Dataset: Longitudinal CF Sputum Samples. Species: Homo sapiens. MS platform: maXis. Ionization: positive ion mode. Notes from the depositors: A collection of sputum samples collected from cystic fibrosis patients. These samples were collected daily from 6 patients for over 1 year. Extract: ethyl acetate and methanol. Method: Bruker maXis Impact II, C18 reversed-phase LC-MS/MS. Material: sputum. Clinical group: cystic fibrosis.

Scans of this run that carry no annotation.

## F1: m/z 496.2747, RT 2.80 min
110.065 666
120.078 205
129.098 457
157.056 520
166.057 201
175.070 310
187.106 207
197.124 169
203.063 266
209.099 499
215.103 205
215.136 949
216.136 199
237.128 206
240.102 149
244.128 149
249.119 263
251.148 243
338.185 155
348.164 203
413.765 196
424.895 290
425.225 181
479.269 473
484.292 186
493.301 156
494.286 202
496.274 999

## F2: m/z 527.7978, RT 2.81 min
86.094 123
110.068 216
116.069 143
129.098 227
136.070 310
171.073 184
189.083 248
202.080 149
215.137 155
217.080 125
229.156 208
249.124 350
253.118 166
265.116 344
270.145 589
277.113 154
288.153 412
293.110 221
301.117 168
350.135 184
374.174 127
400.196 123
433.752 126
453.218 144
466.272 179
496.263 129
496.601 260
527.797 999

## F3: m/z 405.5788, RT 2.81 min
110.067 244
118.081 70
129.098 523
164.113 75
166.057 343
198.120 57
199.103 55
209.138 221
216.132 56
220.105 353
223.155 170
227.102 77
237.132 999
238.135 173
240.132 270
251.149 208
258.141 80
290.159 119
316.174 59
324.204 51
334.186 85
345.177 67
350.217 532
351.220 115
352.198 148
356.142 77
362.183 74
380.193 201

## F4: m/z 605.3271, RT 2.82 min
84.075 49
129.098 116
159.073 75
166.059 270
209.138 150
220.104 212
227.102 51
237.133 752
238.133 86
240.131 66
251.149 95
350.218 383
351.221 122
356.145 55
380.192 49
404.247 54
451.265 205
452.274 61
484.237 115
533.291 61
546.789 128
547.288 52
555.793 137
556.293 122
571.269 52
596.321 60
596.823 54
605.326 999

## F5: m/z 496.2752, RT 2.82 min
110.068 572
129.098 298
136.071 167
157.058 214
175.067 135
182.080 113
187.107 128
203.061 246
209.100 384
215.136 479
223.149 103
229.149 112
244.121 115
251.148 137
266.158 182
366.173 195
375.219 117
395.201 127
424.900 119
425.224 262
429.254 137
437.203 114
453.214 213
457.248 230
479.279 193
482.289 114
484.284 165
496.275 999

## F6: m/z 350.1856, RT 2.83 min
77.035 123
84.077 197
86.090 252
106.061 944
110.066 516
116.065 154
120.077 153
129.098 865
130.101 158
136.072 302
142.121 209
143.114 192
146.055 161
156.073 999
160.039 299
164.048 170
174.050 180
175.116 170
187.140 565
189.081 244
192.048 368
203.106 126
209.104 125
218.084 169
226.148 151
228.128 129
269.159 191
338.182 149

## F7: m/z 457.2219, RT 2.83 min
110.065 730
120.075 203
129.094 191
136.072 330
166.081 181
183.108 583
195.085 224
200.137 292
201.122 974
202.122 189
209.095 179
215.136 999
220.105 330
227.095 184
229.117 464
229.150 888
230.110 183
230.160 271
241.132 178
335.150 238
343.164 193
345.147 237
369.164 302
380.195 366
387.214 237
429.223 197
435.204 206
457.219 244

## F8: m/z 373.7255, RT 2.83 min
84.074 184
86.089 137
110.067 763
129.098 999
136.080 87
139.081 91
141.098 107
156.100 106
167.081 92
175.068 101
181.105 163
184.092 106
201.120 709
202.124 85
209.101 353
213.120 108
215.137 195
240.132 558
251.149 169
253.167 114
258.142 220
260.194 211
266.158 111
270.189 100
322.187 80
328.149 81
366.174 154
371.225 85

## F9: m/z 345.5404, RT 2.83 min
110.068 287
113.067 130
120.076 236
129.097 299
130.101 184
136.085 105
155.112 115
156.073 121
183.113 198
186.123 110
187.102 372
192.080 181
196.110 147
197.131 149
201.121 999
202.123 120
209.101 118
209.124 119
218.091 139
227.115 113
240.133 121
241.140 106
260.132 106
279.137 118
294.161 118
295.153 127
308.167 113
318.182 120

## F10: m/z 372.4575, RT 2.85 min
84.075 123
86.091 234
110.066 999
111.071 111
112.081 106
115.045 75
129.098 601
141.098 93
156.098 81
157.058 161
166.057 109
175.068 91
178.133 90
181.105 345
182.104 80
197.127 79
201.121 580
203.062 74
209.101 258
215.137 191
223.152 98
240.132 117
251.148 126
253.163 129
260.195 115
266.159 126
328.149 67
366.178 104

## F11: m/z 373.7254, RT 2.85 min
86.090 174
110.067 999
112.083 103
115.048 144
129.097 707
136.082 147
138.064 118
157.056 248
166.058 147
173.125 117
175.069 107
178.131 141
181.106 552
192.075 127
201.121 953
209.101 635
215.135 279
223.152 115
234.126 112
240.132 268
251.148 226
253.165 106
260.195 170
266.161 300
322.186 104
328.151 112
366.176 269
372.215 107

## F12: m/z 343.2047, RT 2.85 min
84.075 372
110.066 778
113.070 124
116.065 311
120.075 999
121.082 156
129.096 479
136.084 203
142.085 198
146.128 153
156.073 244
156.096 230
157.102 132
166.058 198
166.080 120
170.055 167
181.102 165
186.118 202
187.106 232
201.121 553
209.102 303
213.092 187
215.139 147
223.151 149
227.115 210
229.155 193
266.123 146
340.206 131

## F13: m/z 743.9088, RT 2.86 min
186.122 29
203.099 37
215.139 30
221.087 24
288.120 24
315.176 21
440.255 33
467.179 21
486.201 23
520.234 24
527.954 21
537.520 24
605.814 26
623.318 25
624.303 25
626.834 32
629.574 25
635.323 21
636.842 48
637.331 39
637.845 47
642.870 33
693.105 23
739.892 22
741.383 76
741.818 22
742.383 26
743.909 999

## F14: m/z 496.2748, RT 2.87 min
110.067 495
157.056 210
175.067 250
181.106 188
201.119 150
203.063 264
209.101 479
215.138 587
216.142 92
251.146 157
266.161 104
322.184 134
328.148 91
371.201 107
375.222 84
395.206 112
410.743 123
418.894 96
419.223 99
424.897 497
425.225 362
453.210 227
457.246 150
479.272 258
479.775 209
484.285 208
485.286 102
496.276 999

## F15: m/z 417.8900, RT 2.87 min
84.075 129
110.066 999
129.097 849
136.074 150
141.061 420
156.074 776
157.093 290
158.090 233
166.055 166
171.074 332
173.124 133
181.102 154
186.085 679
189.086 289
201.119 306
209.100 466
212.098 196
229.115 133
231.170 436
239.114 168
257.119 305
266.159 509
270.143 162
319.139 362
325.183 133
328.168 199
337.199 232
370.212 125

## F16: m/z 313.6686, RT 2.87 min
86.091 62
110.066 999
111.065 59
120.078 166
129.097 256
130.079 57
136.077 167
141.062 89
155.086 52
156.073 350
157.080 77
157.132 73
158.088 57
166.058 59
169.058 57
176.118 70
181.106 142
182.107 53
183.145 87
186.087 62
191.087 59
192.074 251
202.115 55
209.100 223
212.100 161
228.136 126
240.130 101
266.157 141

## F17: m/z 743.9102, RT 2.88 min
159.091 20
215.137 48
330.165 26
374.285 17
498.204 17
499.297 18
521.272 29
524.246 23
574.006 21
587.337 31
622.805 26
632.279 21
636.845 97
637.351 17
642.878 22
643.290 17
655.902 24
691.882 19
714.722 18
723.355 25
726.344 21
726.387 20
735.920 18
740.736 18
740.858 22
741.377 36
742.395 19
743.908 999

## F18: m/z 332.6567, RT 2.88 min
86.090 173
110.066 608
120.076 576
129.098 276
130.060 128
130.083 141
132.079 90
136.072 702
149.055 103
156.074 999
159.088 117
173.125 291
174.130 128
188.068 416
192.099 191
197.122 89
205.099 91
217.128 95
235.116 203
236.116 119
237.100 101
237.121 276
239.109 534
240.127 158
251.108 189
253.128 564
278.124 116
322.151 103

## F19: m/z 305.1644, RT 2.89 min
84.043 90
84.075 223
86.091 195
110.065 213
116.066 80
120.076 319
121.078 120
128.106 123
129.098 999
130.061 72
130.084 71
130.104 88
136.067 81
139.093 113
156.072 70
173.126 601
184.106 366
195.086 78
209.090 410
210.094 91
223.149 84
226.117 651
227.101 145
244.127 77
262.136 114
276.177 78
294.178 166
295.190 71

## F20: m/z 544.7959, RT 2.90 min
118.081 367
120.078 203
129.099 296
132.096 160
159.070 149
166.085 142
167.087 141
187.105 213
195.085 179
199.177 160
208.069 221
216.098 243
225.096 999
226.098 158
229.118 214
229.157 237
231.106 142
240.135 152
242.114 217
253.094 163
282.120 142
291.138 145
465.015 175
493.002 149
515.280 148
540.288 152
542.289 158
543.280 160

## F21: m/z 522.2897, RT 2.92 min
86.092 103
129.098 172
157.093 160
169.094 67
173.127 73
185.088 155
185.161 999
186.164 164
201.121 143
213.156 879
214.160 131
215.099 76
244.126 160
284.122 216
300.187 249
349.698 64
350.185 68
371.159 152
372.697 472
373.198 280
373.697 68
407.205 141
412.218 230
416.212 353
416.717 83
417.212 69
499.249 119
513.280 161

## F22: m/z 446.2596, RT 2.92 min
84.076 204
104.048 285
110.065 220
120.076 999
127.045 217
129.097 630
132.099 255
136.070 214
145.057 176
159.091 135
166.081 663
171.107 164
186.120 169
201.120 283
202.084 143
203.101 305
216.095 159
217.119 139
219.134 195
226.151 278
228.136 141
229.113 161
231.172 156
237.115 193
297.156 152
315.167 454
325.224 163
446.259 228

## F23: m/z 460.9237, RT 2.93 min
86.091 245
110.064 195
129.097 751
130.083 449
141.064 201
167.088 473
175.106 558
178.057 212
186.117 334
187.070 208
187.112 223
195.084 871
200.139 207
201.122 389
203.102 345
215.136 999
216.095 175
229.116 371
230.082 256
240.126 244
242.110 264
251.114 196
252.107 192
258.146 220
345.154 302
398.174 191
415.226 182
432.737 294

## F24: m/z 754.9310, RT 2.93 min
157.089 42
203.098 44
226.120 76
230.104 39
243.129 46
314.165 40
359.118 63
449.980 46
488.177 55
501.191 40
521.267 39
530.247 41
589.202 41
600.544 41
603.829 49
604.339 59
618.284 41
624.971 39
665.251 49
682.747 42
702.344 41
743.922 82
744.933 102
751.341 78
752.325 51
752.376 43
753.339 66
754.927 999

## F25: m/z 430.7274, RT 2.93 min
84.077 107
86.090 139
110.066 343
120.076 198
129.097 199
136.071 119
141.098 121
156.072 130
156.098 118
169.092 118
187.086 81
195.084 108
200.064 103
201.121 999
209.094 94
227.113 102
229.114 95
229.153 166
243.135 98
244.161 78
252.141 85
255.102 97
286.151 175
303.194 79
352.158 219
383.166 81
397.217 81
400.194 80

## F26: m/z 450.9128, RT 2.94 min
86.090 175
110.067 750
120.075 175
129.097 768
136.073 365
138.063 144
143.114 560
156.073 999
157.093 317
158.089 132
171.109 313
173.124 222
186.084 400
201.118 141
203.098 213
207.108 149
209.099 467
217.116 348
228.132 700
240.133 133
257.123 289
266.158 458
299.165 149
319.141 429
322.190 234
337.198 211
411.216 162
447.235 341

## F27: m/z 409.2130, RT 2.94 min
84.076 231
110.067 968
120.077 524
129.098 999
130.104 183
136.075 143
156.098 152
164.077 115
166.083 274
173.088 149
173.126 147
181.104 521
201.121 927
209.100 890
209.136 112
215.141 123
220.107 115
226.116 399
229.153 126
237.131 291
240.133 153
244.128 174
248.112 200
278.125 114
294.179 112
296.136 220
335.678 145
409.213 269

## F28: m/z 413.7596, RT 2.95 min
84.076 141
86.092 102
110.068 93
129.096 281
136.070 77
143.114 97
185.091 107
186.088 78
197.126 93
197.160 78
201.121 178
215.137 999
253.162 116
270.193 92
283.691 90
295.112 85
298.179 503
298.679 85
306.694 247
307.198 96
346.706 79
354.180 83
355.221 103
371.199 232
381.256 143
398.286 125
405.247 200
413.757 505

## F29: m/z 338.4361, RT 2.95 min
110.066 999
120.076 97
129.061 130
129.098 584
136.082 219
138.062 100
141.062 255
143.113 289
156.072 789
157.132 174
158.087 151
171.108 444
185.122 96
186.086 117
192.074 176
200.136 146
209.101 143
212.101 134
228.132 886
229.133 119
253.092 186
257.120 117
266.156 219
299.175 118
299.206 220
301.125 122
319.137 249
325.187 163

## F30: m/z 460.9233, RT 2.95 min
86.091 345
118.081 328
122.065 207
129.098 999
141.064 237
143.115 198
166.057 191
167.090 358
173.128 206
178.057 290
187.068 207
187.106 223
195.086 826
201.121 696
215.138 494
217.069 213
228.131 223
229.123 184
230.080 189
242.109 198
244.130 186
255.108 199
286.138 182
343.163 185
345.171 193
397.228 292
432.735 426
433.241 200

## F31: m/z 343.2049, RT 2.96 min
84.075 122
86.092 85
103.049 129
110.067 353
120.076 999
121.079 54
129.099 155
136.083 145
148.080 35
155.115 91
159.087 48
166.060 98
166.083 175
167.087 41
171.109 48
181.106 90
185.163 46
186.121 85
187.104 89
192.074 198
193.132 57
195.085 88
200.175 40
201.119 149
209.102 250
222.159 39
237.154 39
257.194 44

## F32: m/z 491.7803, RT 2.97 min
120.078 688
129.100 213
136.073 218
147.109 263
159.085 212
171.109 242
183.117 230
187.105 391
187.139 473
189.069 194
197.127 259
201.123 351
215.103 204
215.137 384
217.115 293
229.118 334
230.076 355
231.095 334
237.122 194
243.128 232
244.159 230
249.121 227
259.091 579
263.137 999
287.143 207
325.178 240
355.195 213
435.239 197

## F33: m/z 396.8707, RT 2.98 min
84.073 89
86.089 107
102.049 89
110.067 397
114.050 90
120.077 999
129.096 339
136.071 426
147.111 155
155.079 125
157.055 112
167.086 106
175.067 123
181.101 105
195.084 163
197.160 94
201.120 288
202.121 111
207.105 86
223.155 98
225.098 202
235.110 96
239.148 88
240.127 128
246.178 135
269.122 95
282.119 129
353.159 120

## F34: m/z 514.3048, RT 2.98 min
84.038 117
101.066 118
116.064 142
166.081 336
171.110 250
181.103 255
187.102 141
192.072 284
195.082 111
201.118 125
203.098 116
209.100 541
215.137 340
229.155 123
237.120 181
242.156 161
244.130 125
287.172 115
297.154 212
366.210 115
396.247 163
401.216 129
431.761 185
440.768 137
478.791 201
496.782 184
497.789 123
514.303 999

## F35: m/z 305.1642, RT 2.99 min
84.075 396
86.092 137
87.048 37
110.067 56
120.076 168
121.082 31
128.103 40
129.098 999
130.084 37
130.103 34
139.083 66
156.107 30
173.125 365
174.130 48
183.106 31
184.104 108
198.119 57
201.118 29
209.089 367
210.093 34
226.116 246
227.098 40
237.133 34
244.127 109
262.138 65
277.151 60
294.179 63
295.176 27

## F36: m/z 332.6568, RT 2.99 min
86.091 98
110.067 619
113.066 70
119.046 99
120.075 356
129.097 297
130.063 88
136.071 677
147.111 85
148.071 71
150.065 69
156.073 999
157.076 127
166.058 111
174.088 130
176.105 92
192.096 331
193.101 119
195.084 111
211.119 72
221.101 119
229.151 67
235.117 341
236.122 131
237.121 480
239.113 200
253.128 524
254.130 76

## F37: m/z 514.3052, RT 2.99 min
110.068 216
120.075 152
129.096 202
166.082 312
181.105 308
182.107 117
185.161 93
187.104 112
197.133 99
199.068 91
209.102 533
215.137 249
216.099 97
228.133 101
229.153 153
235.102 103
243.139 134
270.143 102
332.225 92
363.206 91
382.248 130
396.252 142
414.249 109
431.767 169
478.792 273
479.287 124
496.791 112
514.307 999

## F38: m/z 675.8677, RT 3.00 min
129.096 40
156.075 61
214.116 38
228.130 160
229.150 46
319.132 51
353.221 120
371.226 80
398.240 47
413.217 40
440.244 53
457.249 44
458.259 63
492.266 46
541.296 50
574.270 37
585.301 57
590.807 87
594.679 51
595.012 67
595.346 48
626.333 61
641.387 44
655.322 47
655.364 38
673.383 40
674.343 102
675.866 999

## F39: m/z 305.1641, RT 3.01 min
84.076 241
86.092 94
103.048 42
110.065 90
120.078 91
128.103 80
129.098 999
130.082 40
130.099 65
139.083 51
173.125 401
174.127 34
180.113 38
184.104 168
198.120 47
201.121 93
208.105 37
209.090 342
210.091 37
226.116 336
227.116 46
237.132 102
244.128 151
245.131 39
262.142 45
277.149 63
294.179 124
295.182 43

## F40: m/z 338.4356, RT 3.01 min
84.075 99
86.088 119
110.066 999
120.078 144
129.060 74
129.097 494
136.079 113
141.060 192
143.114 241
148.083 97
156.074 568
157.073 78
157.133 82
169.058 102
171.110 383
181.105 142
186.088 105
192.074 231
200.137 163
209.100 265
212.103 172
228.133 581
229.138 94
266.159 250
299.203 108
301.126 141
319.135 198
325.187 135

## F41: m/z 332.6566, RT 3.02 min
101.066 85
110.067 779
112.080 75
119.048 103
120.076 451
129.099 190
130.082 86
135.065 153
136.072 782
137.075 202
146.054 84
147.106 82
156.074 999
157.075 121
174.088 291
175.088 90
176.108 90
188.069 92
192.101 100
193.099 153
197.124 126
217.131 129
235.117 486
236.124 126
237.122 452
238.125 75
253.126 420
254.137 108

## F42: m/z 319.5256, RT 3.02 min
77.035 65
84.075 323
86.092 92
103.049 82
110.066 509
116.068 87
120.076 999
121.079 96
127.080 80
129.099 296
130.099 93
141.098 77
143.115 70
147.112 76
151.087 67
155.113 135
159.084 65
166.059 67
166.084 222
175.114 66
186.118 90
193.129 72
195.093 177
227.147 75
239.145 92
256.092 76
295.253 67
302.191 77

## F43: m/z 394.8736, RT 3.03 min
86.090 170
87.058 136
110.065 999
115.047 211
120.076 600
129.097 335
130.082 215
136.071 182
141.097 152
147.109 160
157.060 149
175.068 157
199.101 136
201.122 589
203.070 176
209.099 263
212.111 152
212.140 137
223.155 193
226.115 181
229.145 225
230.150 193
244.126 144
279.132 168
286.143 194
351.210 211
366.172 227
370.204 210

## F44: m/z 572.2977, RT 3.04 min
129.098 326
183.147 95
187.102 108
201.117 170
203.098 380
204.132 73
229.151 496
231.093 229
245.077 109
291.144 999
292.149 240
293.147 87
313.186 256
337.686 84
338.182 116
416.197 184
424.212 114
442.226 265
456.208 258
464.726 283
465.222 189
490.290 87
507.261 178
507.779 97
521.268 114
525.268 84
543.280 141
569.283 74

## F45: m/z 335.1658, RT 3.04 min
84.075 310
86.091 153
110.065 586
119.045 170
120.075 341
129.096 482
130.082 166
135.065 139
136.071 999
146.056 220
147.109 160
156.072 683
157.072 133
169.131 461
174.050 142
181.104 127
206.081 284
217.130 138
225.091 132
235.116 414
237.121 220
239.111 156
251.103 380
253.125 290
278.150 122
279.161 146
287.140 125
327.251 132

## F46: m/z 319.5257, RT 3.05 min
84.077 75
86.088 117
103.049 126
110.066 184
120.076 999
127.081 118
129.062 92
129.099 288
147.107 156
167.088 178
170.060 93
176.081 114
183.141 99
193.067 134
195.082 108
201.119 171
223.149 124
230.109 88
244.169 89
245.103 110
257.197 94
267.167 83
268.170 79
270.168 153
274.086 84
288.190 145
295.174 121
303.704 78

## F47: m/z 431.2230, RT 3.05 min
84.037 191
102.049 194
110.065 873
120.076 823
129.098 526
156.074 197
166.084 284
173.126 361
187.084 340
201.121 590
209.136 469
215.136 860
227.109 419
229.118 411
229.151 419
230.076 233
235.104 192
237.130 469
242.148 200
246.070 209
258.140 319
260.196 201
306.148 200
334.150 516
352.159 999
353.166 199
389.234 190
431.221 779

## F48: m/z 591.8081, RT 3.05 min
110.068 161
120.076 335
187.105 236
199.072 156
201.121 159
203.100 214
215.132 177
216.140 167
228.135 153
229.114 257
229.149 162
230.117 162
237.131 163
244.093 147
247.130 175
332.150 141
340.168 163
341.214 150
357.183 174
362.186 158
379.220 149
490.778 254
527.271 136
535.283 166
555.283 162
585.316 192
590.279 230
591.808 999

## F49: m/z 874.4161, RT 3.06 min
132.101 33
227.110 30
284.121 66
284.159 30
342.163 36
343.123 55
355.164 33
383.189 45
401.202 999
402.204 232
403.214 59
411.188 32
428.215 31
438.205 46
456.208 175
457.206 40
472.200 32
474.225 59
502.253 101
553.264 59
589.274 36
739.330 51
757.340 92
758.332 75
838.396 60
856.399 33
871.429 40
874.412 380

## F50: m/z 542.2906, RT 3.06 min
101.065 192
120.076 999
129.096 388
171.110 189
183.110 205
186.083 412
187.083 197
187.106 200
195.087 315
200.134 246
201.121 496
203.138 223
215.105 224
215.136 274
217.097 188
225.099 218
229.121 201
229.147 206
235.103 293
263.111 259
286.137 222
317.185 241
342.172 233
367.206 200
376.184 203
396.188 253
540.304 220
542.289 589

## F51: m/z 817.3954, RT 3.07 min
136.068 47
213.087 137
229.115 108
229.162 48
235.110 44
270.106 65
284.124 170
298.136 55
302.137 49
315.141 69
381.174 48
383.194 83
385.165 55
399.151 56
399.193 81
401.203 999
403.182 275
484.237 45
502.252 237
553.263 86
651.261 46
700.314 116
701.333 67
781.384 57
782.370 51
799.377 45
815.321 48
817.400 303
